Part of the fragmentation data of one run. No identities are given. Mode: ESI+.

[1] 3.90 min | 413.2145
mz,intensity
95.050,11
99.043,22
123.080,14
137.088,14
143.110,13
157.089,12
176.098,14
184.071,21
189.104,13
190.134,19
207.096,16
211.123,15
222.077,12
231.119,12
233.120,20
239.124,20
255.032,16
262.113,13
268.118,13
275.201,15
277.143,15
283.151,12
289.019,13
291.119,13
303.195,16
315.229,15
323.183,13
353.178,11
365.132,12
376.256,25
393.258,19
394.253,15
397.178,16
411.218,20
411.277,22
413.213,100

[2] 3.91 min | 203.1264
mz,intensity
85.099,6
97.105,4
115.113,4
125.093,19
153.089,3
154.092,5
157.078,2
185.120,18
186.122,4
189.112,15
203.125,100

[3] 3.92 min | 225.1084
mz,intensity
111.119,11
141.126,9
180.140,7
204.124,11
206.165,8
207.139,9
225.112,100

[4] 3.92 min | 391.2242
mz,intensity
98.101,32
99.039,25
147.119,31
149.055,44
160.080,35
161.094,35
167.074,22
167.110,29
169.125,38
173.092,25
175.098,26
187.074,38
191.143,35
193.077,29
200.134,25
203.126,52
217.147,78
223.087,24
227.137,28
231.140,39
233.102,37
236.874,25
245.141,83
251.061,44
251.165,42
252.990,26
289.169,24
311.125,23
327.179,42
331.222,26
332.149,25
345.164,25
347.171,27
353.195,23
373.221,100
389.186,47

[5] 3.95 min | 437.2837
mz,intensity
103.051,8
107.083,6
109.064,6
147.114,6
173.064,8
191.151,7
201.036,5
206.160,6
207.097,11
209.083,7
214.049,6
225.072,6
227.122,6
231.173,5
237.186,6
239.120,6
247.173,5
251.165,7
257.151,6
261.093,5
261.164,5
277.102,6
303.197,6
311.106,6
311.201,5
331.146,5
349.135,5
416.152,7
417.224,7
417.250,6
418.271,6
420.211,6
421.244,6
435.234,30
435.263,38
437.287,100

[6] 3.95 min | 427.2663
mz,intensity
93.028,13
105.067,12
151.074,12
157.095,8
173.096,8
177.123,7
179.080,7
193.090,11
202.120,8
205.082,11
207.133,7
209.154,12
227.089,7
236.086,8
241.113,10
246.196,12
253.168,11
257.152,7
273.108,9
287.125,11
291.061,7
291.145,12
311.255,9
323.150,10
357.167,8
364.145,11
375.178,7
375.249,8
393.210,7
402.214,9
407.245,13
409.215,7
411.234,8
425.209,8
425.241,15
427.264,100

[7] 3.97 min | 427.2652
mz,intensity
93.071,6
107.088,10
110.065,5
123.079,4
129.092,8
142.101,7
161.063,5
165.082,4
175.107,5
179.107,11
185.081,4
225.090,5
227.125,10
235.076,4
239.163,5
255.141,10
257.170,5
273.153,7
305.137,4
311.185,5
321.101,3
327.138,4
348.214,5
366.217,5
385.190,5
388.145,4
394.179,7
395.244,4
399.146,3
407.226,3
409.151,6
410.258,4
411.203,3
412.259,4
425.254,14
427.270,100

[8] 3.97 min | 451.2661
mz,intensity
96.053,7
119.085,6
133.097,6
181.117,5
191.102,6
193.113,6
195.110,6
207.064,9
207.089,6
209.084,6
210.073,4
249.136,8
251.090,4
251.117,6
252.177,5
261.119,7
263.170,4
265.143,4
267.155,6
293.172,5
301.184,4
319.232,4
333.170,10
335.180,13
336.187,5
351.215,5
375.210,4
393.219,4
406.164,4
412.282,4
419.208,4
422.177,4
431.256,5
434.202,6
449.255,44
451.272,100

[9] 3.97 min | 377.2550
mz,intensity
113.092,46
120.094,49
127.111,45
135.084,72
143.102,54
149.093,48
150.061,82
157.074,60
159.113,42
161.058,93
162.060,44
169.042,44
172.120,56
184.078,63
185.127,59
187.145,79
192.072,43
195.131,56
217.144,100
218.143,67
245.159,75
249.152,43
261.105,57
263.090,41
281.151,48
283.095,43
319.159,57
331.201,58
341.243,40
345.270,40
352.130,59
357.230,43
359.239,66
360.167,63
375.172,49
375.209,55

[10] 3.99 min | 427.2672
mz,intensity
109.068,8
135.111,6
137.095,5
156.106,4
167.072,10
175.080,8
183.127,4
191.069,6
193.121,5
197.134,5
199.107,6
207.141,5
209.081,5
209.160,7
229.084,6
266.136,6
283.146,7
285.188,4
292.109,5
315.227,6
318.206,4
325.108,5
347.259,5
357.197,6
371.123,7
388.178,4
389.247,5
391.245,9
393.185,4
393.258,4
408.149,4
409.213,4
411.244,4
425.221,8
425.256,12
427.267,100

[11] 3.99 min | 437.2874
mz,intensity
93.070,3
95.048,3
125.068,3
135.043,3
150.090,3
162.097,3
175.071,3
182.085,2
184.075,3
193.087,2
200.154,3
205.164,4
211.140,3
213.122,4
218.136,2
237.104,4
241.102,3
265.136,3
265.169,2
271.170,3
277.183,5
283.165,2
291.163,3
295.188,3
303.151,3
320.122,3
337.196,3
341.202,2
363.156,3
369.209,2
401.292,4
417.259,6
434.273,3
435.195,3
435.268,35
437.284,100

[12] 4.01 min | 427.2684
mz,intensity
95.083,46
97.067,19
109.065,33
113.090,19
123.075,18
124.079,27
134.101,22
139.111,19
143.068,21
143.100,26
151.108,21
167.118,22
177.131,24
181.060,25
198.121,25
205.060,30
209.091,30
234.095,20
236.119,19
241.083,27
249.151,20
259.133,23
272.086,19
273.033,18
283.102,21
286.175,26
307.234,18
315.148,25
321.102,24
367.159,21
393.222,25
411.165,22
425.127,25
425.214,24
425.254,56
427.265,100

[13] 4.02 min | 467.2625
mz,intensity
93.072,8
95.045,7
99.043,13
107.085,9
111.038,7
123.037,8
139.051,11
167.038,7
173.120,7
183.097,14
199.092,7
207.100,6
223.091,8
229.086,8
231.175,7
234.106,6
237.031,9
251.123,39
253.137,9
263.133,6
265.141,15
279.154,7
291.160,12
293.120,10
294.135,12
296.155,7
306.151,7
356.209,7
359.224,7
360.031,9
411.215,8
449.220,7
449.277,12
465.234,13
465.269,21
467.265,100

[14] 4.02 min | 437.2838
mz,intensity
99.042,12
107.089,11
115.079,17
123.038,9
135.120,9
167.101,8
177.054,11
184.068,9
187.077,12
191.144,9
203.140,11
208.067,10
210.084,8
223.129,16
236.170,11
239.145,10
254.142,8
261.106,8
268.149,8
279.170,12
281.103,12
290.095,13
291.196,9
295.157,8
307.181,10
308.160,8
319.238,8
337.141,9
381.243,8
385.193,9
395.075,8
401.272,8
420.268,8
421.285,10
435.268,88
437.281,100

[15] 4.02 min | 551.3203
mz,intensity
113.963,29
128.068,31
137.095,36
138.066,41
157.098,46
161.057,36
181.047,30
184.067,30
185.094,40
227.122,86
233.041,29
249.145,47
267.114,34
268.125,29
275.125,32
288.040,38
307.163,44
309.166,45
313.092,29
314.176,35
316.095,41
332.118,28
336.190,43
339.241,41
347.140,32
351.179,29
392.215,31
393.196,61
412.052,28
431.263,28
434.301,28
491.286,50
503.330,35
535.333,74
548.366,34
549.301,100

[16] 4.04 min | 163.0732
mz,intensity
105.012,6
105.033,37
131.047,8
145.069,5
163.074,100

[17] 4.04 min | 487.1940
mz,intensity
106.038,3
133.067,4
149.092,4
157.067,5
165.100,3
177.053,6
177.094,3
178.059,7
185.067,3
185.095,4
187.075,6
191.067,11
193.084,3
205.044,3
205.120,3
206.054,4
208.082,3
233.079,3
234.066,3
235.163,3
246.099,3
247.111,4
251.067,4
261.108,9
271.086,3
279.153,3
279.195,3
281.077,3
317.221,3
325.142,100
326.144,36
327.141,3
345.129,3
380.181,3
398.135,3
485.223,3

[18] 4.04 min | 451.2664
mz,intensity
163.077,5
163.118,5
165.099,4
167.071,5
177.052,3
186.093,5
210.143,4
223.128,4
235.086,4
241.107,4
249.151,6
251.113,4
261.107,4
261.146,3
266.149,5
289.158,4
305.211,4
312.058,4
318.096,4
335.182,51
337.200,4
349.196,5
372.211,4
375.206,4
377.189,8
391.209,4
393.227,9
394.226,4
414.216,4
415.250,4
415.275,4
433.261,7
433.298,3
435.242,4
449.253,29
451.266,100

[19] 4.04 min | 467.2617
mz,intensity
93.069,8
127.075,8
139.110,8
156.054,8
175.041,7
177.050,9
195.092,8
201.127,7
211.143,10
217.175,7
219.143,7
229.097,10
231.139,11
241.151,6
251.124,48
252.166,7
261.111,7
265.137,19
266.148,8
287.127,7
293.138,24
309.166,10
323.125,8
347.179,8
351.175,14
389.179,9
413.256,7
423.231,6
447.220,7
447.306,7
449.269,27
450.254,6
450.286,10
465.203,7
465.254,36
467.264,100

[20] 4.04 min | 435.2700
mz,intensity
97.098,3
111.075,3
128.071,4
163.111,5
163.137,4
164.114,3
165.085,4
181.046,3
183.100,3
189.106,4
191.095,3
191.139,4
193.081,4
195.115,3
199.092,4
205.078,3
207.059,4
220.991,3
227.118,4
237.083,3
241.033,3
245.137,4
261.105,6
301.182,3
322.163,4
335.175,3
362.200,4
365.188,3
375.205,3
377.221,3
380.315,3
401.223,4
418.219,3
433.215,6
433.242,9
435.269,100

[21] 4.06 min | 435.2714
mz,intensity
95.082,3
143.103,3
159.080,4
167.069,3
171.080,3
175.108,4
177.086,3
181.050,3
183.101,3
189.101,4
207.141,4
228.132,4
231.126,7
234.155,3
235.068,4
245.138,11
246.147,5
248.153,4
249.141,6
251.125,4
259.089,3
265.168,3
269.193,3
277.130,5
287.130,3
318.077,3
380.212,3
399.245,4
415.231,3
417.080,4
419.212,4
419.306,3
420.271,3
433.217,8
433.255,17
435.270,100

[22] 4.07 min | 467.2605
mz,intensity
97.099,14
107.081,19
125.093,18
133.102,13
137.092,18
162.088,17
181.080,14
181.123,16
187.113,25
194.166,21
205.051,14
209.071,14
223.099,19
227.050,18
235.159,15
248.140,15
251.128,100
255.146,14
256.158,19
276.140,16
293.128,25
303.084,14
317.134,13
318.179,13
325.158,24
341.113,18
351.175,14
379.200,22
397.117,15
412.215,14
422.248,14
433.250,21
449.244,28
450.228,17
451.264,22
465.284,76

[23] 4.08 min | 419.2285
mz,intensity
97.065,16
109.062,15
149.102,27
167.068,46
168.070,16
171.099,19
181.045,24
189.111,20
191.073,35
193.121,15
193.160,16
195.061,19
205.079,17
209.074,15
213.109,49
214.114,18
227.125,69
231.120,88
235.092,15
245.137,100
246.138,30
247.158,18
257.197,17
277.106,18
296.092,15
304.115,20
337.207,16
359.087,17
383.214,29
387.151,15
399.183,16
401.221,74
402.221,22
403.214,27
417.149,46
417.221,31

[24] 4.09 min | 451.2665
mz,intensity
95.087,3
97.100,3
107.089,2
121.065,2
135.114,2
143.104,2
155.065,2
183.096,3
201.085,2
207.061,3
218.050,3
221.115,2
238.154,2
245.139,3
245.182,3
251.124,9
273.136,2
277.171,3
279.226,3
291.155,5
293.166,2
297.165,2
308.112,2
309.164,14
315.208,3
335.183,12
336.171,2
336.194,3
349.193,3
375.213,7
393.217,4
413.222,3
414.229,5
432.261,3
449.245,20
451.264,100

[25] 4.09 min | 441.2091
mz,intensity
97.063,12
99.042,8
101.060,7
113.058,6
115.034,10
127.107,13
137.060,8
141.062,7
163.106,7
181.126,8
191.104,12
209.149,18
215.147,9
221.149,9
225.118,16
227.144,9
233.173,9
239.096,6
245.122,16
267.157,7
267.207,7
281.184,9
288.125,6
290.181,8
293.166,12
343.258,12
346.101,7
368.138,9
370.240,8
386.232,12
387.260,6
420.193,10
438.240,9
439.213,10
439.281,15
441.204,100

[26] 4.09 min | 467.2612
mz,intensity
95.083,15
99.040,13
123.040,23
129.091,19
139.050,21
151.071,19
179.066,21
181.119,22
183.101,28
185.111,14
191.103,16
195.135,13
202.064,13
207.101,17
210.113,29
225.118,15
231.132,14
235.169,14
236.134,14
251.127,100
253.126,16
261.112,15
291.153,21
309.162,22
317.197,15
332.216,13
333.206,32
349.170,15
351.189,24
377.276,14
407.204,21
408.228,14
413.210,13
449.277,28
450.284,18
465.251,93

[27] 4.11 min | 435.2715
mz,intensity
107.086,4
121.101,3
122.027,3
159.121,3
165.079,2
167.076,4
175.114,2
179.103,3
181.055,2
181.089,3
183.067,5
188.083,2
193.111,3
213.134,3
223.128,3
236.105,2
249.140,3
251.072,3
251.125,4
254.118,2
261.112,4
290.221,3
292.197,3
299.173,2
310.092,2
310.232,3
322.214,2
325.207,3
357.229,5
381.212,2
401.122,2
401.217,2
417.262,4
433.212,2
433.255,4
435.270,100

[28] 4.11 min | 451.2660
mz,intensity
128.110,4
133.100,4
165.090,6
169.083,4
175.144,4
190.133,5
203.104,3
209.081,4
211.092,4
213.119,5
213.147,4
219.103,3
251.122,4
252.123,5
261.107,8
291.155,11
293.136,4
309.169,18
310.168,6
313.222,4
335.179,15
349.199,4
358.219,3
361.121,3
374.262,4
390.244,3
391.209,3
393.223,12
394.225,3
415.243,4
416.273,3
433.259,7
435.283,5
448.251,5
449.251,28
451.268,100

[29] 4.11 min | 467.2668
mz,intensity
97.101,18
99.044,18
137.091,14
141.091,16
149.093,24
167.066,40
183.094,35
195.097,19
216.091,20
230.109,25
231.165,15
245.135,16
247.123,23
249.131,19
261.128,19
266.078,17
276.156,21
281.103,16
291.156,20
293.131,25
305.172,25
309.161,20
311.119,20
343.125,15
387.200,19
404.286,18
405.227,21
432.280,24
433.238,16
435.264,18
449.268,33
451.277,14
451.308,14
452.176,17
465.203,17
465.260,100

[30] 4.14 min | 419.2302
mz,intensity
110.069,38
113.059,36
139.114,41
149.092,31
151.035,37
165.060,43
167.071,100
173.055,30
177.057,37
183.099,33
185.117,35
191.072,78
192.076,42
211.088,32
213.114,47
215.132,68
217.159,31
237.014,32
245.147,53
251.065,43
263.092,50
263.122,33
283.186,35
285.156,32
297.110,36
299.198,33
313.219,33
369.223,43
374.228,38
387.236,54
399.195,31
401.223,58
403.254,39
417.149,31
417.227,39
417.270,50

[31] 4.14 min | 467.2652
mz,intensity
99.042,23
119.089,28
139.021,35
140.070,20
161.094,33
169.044,21
171.099,22
181.053,26
185.073,21
190.089,31
193.083,22
215.023,24
217.141,34
223.096,40
230.139,22
233.147,22
234.113,21
245.144,29
251.128,34
261.113,25
268.074,27
295.223,29
301.164,33
332.190,22
345.211,22
349.160,33
351.176,26
378.268,26
403.237,30
447.238,62
449.261,52
449.298,31
464.245,30
464.317,23
465.167,21
465.249,100

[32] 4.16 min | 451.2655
mz,intensity
95.046,9
133.101,5
136.075,4
139.040,6
179.077,6
179.102,3
189.127,5
203.103,5
211.092,4
217.155,6
219.135,4
227.134,4
233.116,4
240.101,4
248.167,7
251.133,5
275.129,4
275.207,7
281.188,6
283.172,5
291.158,7
292.158,5
293.133,7
309.155,7
322.185,4
327.138,4
347.225,4
387.255,6
391.220,8
393.223,5
397.229,4
415.227,4
425.213,6
434.280,4
449.255,27
451.269,100

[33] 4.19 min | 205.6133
mz,intensity
121.103,100
154.102,61
163.113,38
176.077,54
189.088,37
197.067,40

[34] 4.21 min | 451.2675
mz,intensity
93.068,7
95.044,6
115.072,8
123.044,9
165.092,6
173.118,6
193.124,6
197.127,6
219.093,9
224.092,8
231.136,8
237.097,6
240.102,7
249.181,6
251.129,8
252.127,6
265.073,8
271.088,9
293.167,9
293.214,6
294.188,7
309.157,6
310.156,6
313.096,6
321.187,6
335.176,10
341.100,8
349.198,6
377.186,6
394.183,6
431.226,6
433.214,8
435.249,9
435.280,6
449.251,48
451.265,100

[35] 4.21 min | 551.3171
mz,intensity
93.071,13
95.083,14
117.058,19
133.088,11
134.085,15
142.121,20
163.064,11
197.146,11
201.092,21
205.153,13
209.111,14
223.100,13
235.098,12
247.120,12
253.094,14
279.108,16
281.131,11
295.055,12
325.102,11
327.105,12
335.190,29
343.199,14
391.235,11
395.212,14
435.245,15
451.307,12
463.263,13
494.272,14
505.328,11
515.287,19
530.238,14
548.332,12
549.172,11
549.292,25
549.379,13
551.313,100

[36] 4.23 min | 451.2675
mz,intensity
95.079,8
99.041,12
151.041,13
156.080,9
163.105,9
169.083,7
171.098,9
173.132,10
175.107,10
177.114,9
183.096,14
185.129,13
187.108,9
189.093,8
203.136,8
211.148,10
215.134,8
227.142,8
249.144,8
260.172,8
279.113,8
290.185,9
293.206,8
297.162,10
314.213,11
333.172,8
335.176,17
357.236,7
373.189,7
417.217,7
417.252,8
431.247,9
433.250,10
441.169,9
449.245,79
451.262,100

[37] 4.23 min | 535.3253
mz,intensity
107.087,9
137.057,17
159.080,17
163.070,20
167.080,10
177.120,15
179.069,10
194.054,12
195.093,9
200.128,9
203.075,10
207.060,11
208.138,13
215.124,10
221.076,9
227.123,13
229.148,11
231.139,10
233.080,10
247.136,12
268.171,9
351.216,11
357.030,12
367.206,8
371.142,12
410.191,9
417.263,18
425.300,8
470.145,9
497.271,9
516.292,9
517.317,12
519.333,15
532.319,10
533.303,48
535.324,100

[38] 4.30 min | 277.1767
mz,intensity
129.067,16
145.102,14
161.128,12
178.081,12
179.140,8
184.066,4
189.110,13
191.082,9
199.124,35
201.161,11
204.096,30
210.050,13
217.142,100
218.136,16
218.152,12
219.146,9
219.900,4
233.134,22
258.185,18
258.258,10
260.128,6
260.226,7
275.153,8

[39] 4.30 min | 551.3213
mz,intensity
93.075,19
155.071,20
165.090,19
168.067,27
171.078,21
173.132,26
184.072,29
185.126,17
191.134,22
195.134,17
199.064,19
247.140,22
255.121,29
263.165,23
265.048,17
289.136,21
291.157,16
295.148,21
307.149,18
319.935,22
325.155,23
335.181,17
337.098,76
338.105,20
355.106,19
365.190,23
433.231,28
435.240,19
437.141,18
478.231,17
534.306,24
548.296,18
548.327,19
549.254,48
549.297,100
549.352,21

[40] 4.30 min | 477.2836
mz,intensity
93.072,9
121.097,11
123.038,9
167.102,9
171.096,11
189.134,16
191.143,12
209.153,12
210.083,10
211.140,15
213.100,13
228.137,17
233.074,11
240.123,12
245.142,13
247.161,14
251.137,11
257.200,9
261.112,31
263.094,9
283.168,11
295.156,11
303.150,12
335.185,9
383.154,11
385.270,10
397.166,9
421.293,9
443.278,10
459.244,24
459.289,11
460.266,10
475.215,15
475.262,30
475.311,36
477.278,100

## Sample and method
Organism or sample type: Homo sapiens
Acquired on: maXis
Preparation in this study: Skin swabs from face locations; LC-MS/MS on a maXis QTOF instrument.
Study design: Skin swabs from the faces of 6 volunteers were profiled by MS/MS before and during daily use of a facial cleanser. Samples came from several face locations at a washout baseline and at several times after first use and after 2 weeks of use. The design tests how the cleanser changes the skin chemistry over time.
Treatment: Colgate facial cleanser
Time: day 1, 0 hours after first use
Material: facial skin swab
Study: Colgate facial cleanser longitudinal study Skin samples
